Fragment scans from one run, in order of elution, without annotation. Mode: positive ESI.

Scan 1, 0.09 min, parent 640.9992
mz,intensity
602.0134,100
540.0011,69
471.7235,38
342.9963,29
521.8148,29
497.4204,27
638.0093,24
282.8702,23
282.7854,23
458.7704,22
393.9701,22
442.8680,22
448.9180,22
269.9908,21
485.8717,21
601.9561,20

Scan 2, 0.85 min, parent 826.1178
mz,intensity
622.0290,100
188.0702,32
623.0317,12
205.0967,7

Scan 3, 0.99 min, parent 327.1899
mz,intensity
327.1917,100
151.0849,15
213.1221,14
123.0961,10
152.0922,10
118.0635,9
214.1236,9
237.0195,8
149.0224,7
250.1609,7
255.8761,7
265.1141,7
294.1309,7
183.0443,6
233.1503,6
188.0743,6
237.1484,6
195.1091,6
218.1129,6
210.0953,6
83.0509,6
100.0377,6
220.0871,6
178.0342,5
212.0183,5
267.0776,5
309.1473,5
200.0654,5

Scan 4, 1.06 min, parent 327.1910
mz,intensity
327.1917,100
151.0873,34
266.1680,9
134.0582,9
213.1335,9
238.0775,8
281.0911,8
170.1158,8
184.0601,7
196.1127,7
122.0869,7
204.0134,6
156.9666,6
251.9860,6
316.0873,6
206.0932,6
198.0837,5
251.1212,5
325.1730,5
179.0862,5
236.9845,5
131.0018,5
269.1118,5
192.0541,5
208.0100,5
209.0323,5
109.0401,5
188.0917,5

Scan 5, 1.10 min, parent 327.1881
mz,intensity
327.1909,100
151.0878,17
213.1208,7
266.1604,6
163.9999,6
169.0491,5
216.0435,5
220.0837,5
234.0249,5
111.0718,5
118.0611,5
254.9671,5
203.0333,5
198.0904,4
246.0768,4
147.1121,4
166.0847,4
276.1961,4
164.0795,4
138.0533,4
307.1252,4

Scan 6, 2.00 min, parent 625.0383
mz,intensity
622.0284,100
623.0317,31
540.0054,14
477.9880,6
558.0144,5
393.9684,4

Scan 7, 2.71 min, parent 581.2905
mz,intensity
501.3358,100
502.3412,26
581.2890,25
102.0912,13
503.3297,10
441.3423,7
118.0707,7
103.0939,6
128.1099,6
302.1979,4

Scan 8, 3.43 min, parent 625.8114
mz,intensity
623.0306,100
624.0356,29
622.0285,27
541.0098,11
540.0078,6
478.9884,4

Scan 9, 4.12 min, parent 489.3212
mz,intensity
183.1046,100
159.1158,99
441.3235,72
131.0833,57
338.1412,50
217.1566,49
250.1787,46
215.1425,44
125.0257,42
397.0402,41
119.0837,40
160.0612,38
209.1627,37
185.1290,37
203.1437,36
133.1055,36
139.0540,35
143.0862,34
335.2277,34
142.1054,34
157.0963,33
145.1011,33
145.1476,33
237.1576,33
225.1622,32
462.2700,32
486.6707,32
95.0730,32

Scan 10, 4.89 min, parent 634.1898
mz,intensity
634.1895,100
575.1730,18
632.1849,8
576.1818,7
110.0744,7
574.1772,5
397.1673,4
531.1585,3
129.1080,3
619.1484,3
605.3656,3
226.1102,3
384.1721,3
481.2499,3
153.0804,2
280.1331,2
580.3044,2
463.2422,2
101.0731,2
167.0367,2
455.3327,2
482.2657,2
266.1501,2
518.1330,2
631.3701,2
226.1407,2
263.1901,2
328.1932,2

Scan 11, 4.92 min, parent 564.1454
mz,intensity
564.1445,100
505.1324,64
506.1371,25
446.1184,5
503.1338,4
562.1514,3

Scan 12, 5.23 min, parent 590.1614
mz,intensity
590.1600,100
531.1470,46
532.1497,15
588.1644,7
533.1542,4
529.1519,4
472.1333,3

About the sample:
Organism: Mus musculus
Mass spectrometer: impact
Method: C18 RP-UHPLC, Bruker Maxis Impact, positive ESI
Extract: methanol-water (1:1)
Health: healthy
Material: caecum tissue
Dataset: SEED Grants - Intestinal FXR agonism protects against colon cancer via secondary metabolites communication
